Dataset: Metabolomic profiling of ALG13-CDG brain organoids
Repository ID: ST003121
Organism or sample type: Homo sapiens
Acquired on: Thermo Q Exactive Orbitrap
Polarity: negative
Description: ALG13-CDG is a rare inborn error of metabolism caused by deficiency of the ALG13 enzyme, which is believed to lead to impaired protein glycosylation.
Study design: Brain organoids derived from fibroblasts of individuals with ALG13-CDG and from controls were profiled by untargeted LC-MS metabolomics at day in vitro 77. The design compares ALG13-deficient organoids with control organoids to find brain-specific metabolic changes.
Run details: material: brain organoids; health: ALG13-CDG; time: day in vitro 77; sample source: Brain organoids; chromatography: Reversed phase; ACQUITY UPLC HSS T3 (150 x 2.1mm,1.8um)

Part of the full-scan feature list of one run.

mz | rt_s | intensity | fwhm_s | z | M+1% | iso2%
116.929 | 46 | 9.5e6 | 2 | - | - | -
73.030 | 47 | 3.7e6 | 8 | 1 | 4 | -
157.016 | 47 | 1.1e6 | 8 | - | - | -
158.008 | 47 | 7.1e5 | 6 | - | - | -
99.926 | 48 | 4.0e6 | 3 | - | - | -
132.924 | 48 | 4.0e6 | 3 | - | - | -
113.926 | 48 | 2.0e6 | 3 | - | - | -
101.061 | 48 | 2.0e6 | 10 | - | - | -
131.944 | 48 | 1.9e6 | 2 | - | - | -
200.859 | 48 | 1.3e6 | 2 | - | - | -
117.919 | 48 | 1.1e6 | 3 | - | - | -
230.869 | 48 | 1.0e6 | 2 | - | - | -
128.950 | 48 | 7.6e5 | 2 | - | - | -
293.888 | 48 | 7.6e5 | 3 | - | - | -
235.969 | 48 | 7.2e5 | 3 | - | - | -
118.933 | 48 | 5.2e5 | 6 | - | - | -
87.045 | 48 | 1.2e7 | 3 | 1 | 5 | -
216.854 | 48 | 2.0e6 | 4 | - | - | -
159.939 | 48 | 1.9e6 | 8 | 1 | 10 | -
156.945 | 48 | 8.3e5 | 8 | - | - | -
160.938 | 48 | 5.3e5 | 8 | - | - | -
141.017 | 49 | 8.2e6 | 10 | - | - | -
174.934 | 49 | 1.4e6 | 8 | - | - | -
155.002 | 52 | 1.3e6 | 9 | - | - | -
87.045 | 53 | 7.2e6 | 2 | - | - | -
121.030 | 55 | 2.1e6 | 52 | - | - | -
321.959 | 55 | 7.6e5 | 4 | - | - | -
202.027 | 55 | 8.6e6 | 4 | 1 | 1 | 8
187.010 | 55 | 7.7e6 | 4 | 1 | 4 | 14
377.985 | 55 | 4.8e6 | 3 | - | - | -
376.987 | 55 | 3.5e6 | 3 | - | - | -
202.988 | 55 | 3.2e6 | 4 | 1 | 6 | -
393.963 | 55 | 2.4e6 | 3 | 1 | 10 | -
235.978 | 55 | 1.4e6 | 3 | - | - | -
236.992 | 55 | 1.4e6 | 4 | 1 | 13 | 16
392.965 | 55 | 1.3e6 | 3 | - | - | -
363.969 | 55 | 1.2e6 | 3 | - | - | -
258.940 | 55 | 1.1e6 | 3 | 1 | 20 | 12
378.983 | 55 | 1.1e6 | 3 | 1 | 11 | 30
334.976 | 55 | 9.0e5 | 3 | - | - | -
184.010 | 55 | 6.2e5 | 4 | 1 | 14 | -
362.971 | 55 | 5.9e5 | 3 | - | - | -
519.998 | 55 | 5.4e5 | 2 | - | - | -
519.000 | 55 | 5.2e5 | 2 | - | - | -
343.036 | 56 | 1.2e7 | 3 | 1 | 22 | 26
202.027 | 56 | 8.4e6 | 2 | 1 | 1 | 8
359.014 | 56 | 5.1e6 | 3 | 1 | 10 | 14
335.974 | 56 | 3.0e6 | 3 | 1 | 6 | 15
329.021 | 56 | 2.2e6 | 3 | - | - | -
374.992 | 56 | 1.3e6 | 3 | - | - | -
174.002 | 56 | 9.8e5 | 4 | - | - | -
501.027 | 56 | 9.6e5 | 2 | - | - | -
188.011 | 56 | 8.9e5 | 4 | - | - | -
189.980 | 56 | 8.8e5 | 4 | - | - | -
379.982 | 56 | 8.2e5 | 3 | - | - | -
344.998 | 56 | 7.9e5 | 3 | - | - | -
159.015 | 56 | 7.7e5 | 4 | - | - | -
485.049 | 56 | 7.7e5 | 2 | - | - | -
220.996 | 56 | 7.2e5 | 4 | - | - | -
331.019 | 56 | 5.8e5 | 3 | - | - | -
301.026 | 56 | 2.3e6 | 3 | 1 | 18 | 24
425.040 | 56 | 1.4e6 | 3 | 1 | 31 | 28
299.006 | 57 | 6.1e6 | 3 | 1 | 8 | 6
317.976 | 57 | 5.6e6 | 3 | 1 | 8 | -
269.013 | 57 | 2.4e6 | 2 | - | - | -
507.044 | 57 | 2.3e6 | 2 | - | - | -
316.978 | 57 | 2.1e6 | 3 | - | - | -
441.018 | 57 | 1.4e6 | 3 | - | - | -
523.022 | 57 | 1.1e6 | 2 | - | - | -
541.992 | 57 | 1.0e6 | 2 | - | - | -
589.047 | 57 | 9.9e5 | 2 | - | - | -
318.974 | 57 | 7.5e5 | 3 | - | - | -
284.990 | 57 | 6.3e5 | 2 | - | - | -
365.031 | 57 | 1.4e7 | 3 | 1 | 10 | 13
447.035 | 57 | 1.1e7 | 4 | 1 | 18 | 13
481.983 | 57 | 4.4e6 | 3 | 1 | 10 | -
399.980 | 57 | 3.3e6 | 3 | - | - | -
381.009 | 57 | 2.4e6 | 2 | 1 | 13 | 24
284.029 | 57 | 2.0e6 | 3 | 1 | 29 | 16
433.019 | 57 | 1.3e6 | 2 | - | - | -
351.015 | 57 | 1.2e6 | 2 | - | - | -
398.982 | 57 | 9.9e5 | 3 | - | - | -
480.986 | 57 | 8.4e5 | 3 | - | - | -
396.982 | 57 | 7.4e5 | 3 | - | - | -
605.023 | 57 | 7.4e5 | 2 | - | - | -
563.987 | 57 | 6.4e5 | 3 | - | - | -
314.979 | 57 | 6.3e5 | 4 | - | - | -
127.001 | 58 | 7.7e6 | 17 | 1 | 4 | -
463.009 | 58 | 4.5e6 | 6 | 1 | 17 | 20
529.039 | 58 | 2.9e6 | 3 | 1 | 22 | 12
545.013 | 58 | 1.7e6 | 5 | 1 | 19 | 17
497.957 | 58 | 1.5e6 | 5 | - | - | -
299.002 | 58 | 1.5e6 | 5 | 1 | 11 | 26
611.042 | 58 | 1.4e6 | 3 | 1 | 29 | -
627.017 | 58 | 1.2e6 | 5 | 1 | 26 | -
478.985 | 58 | 1.1e6 | 7 | - | - | -
709.019 | 58 | 9.9e5 | 5 | 1 | 28 | 18
415.953 | 58 | 9.4e5 | 5 | - | - | -
560.989 | 58 | 8.3e5 | 7 | 1 | 15 | 35
693.044 | 58 | 7.4e5 | 4 | - | - | -
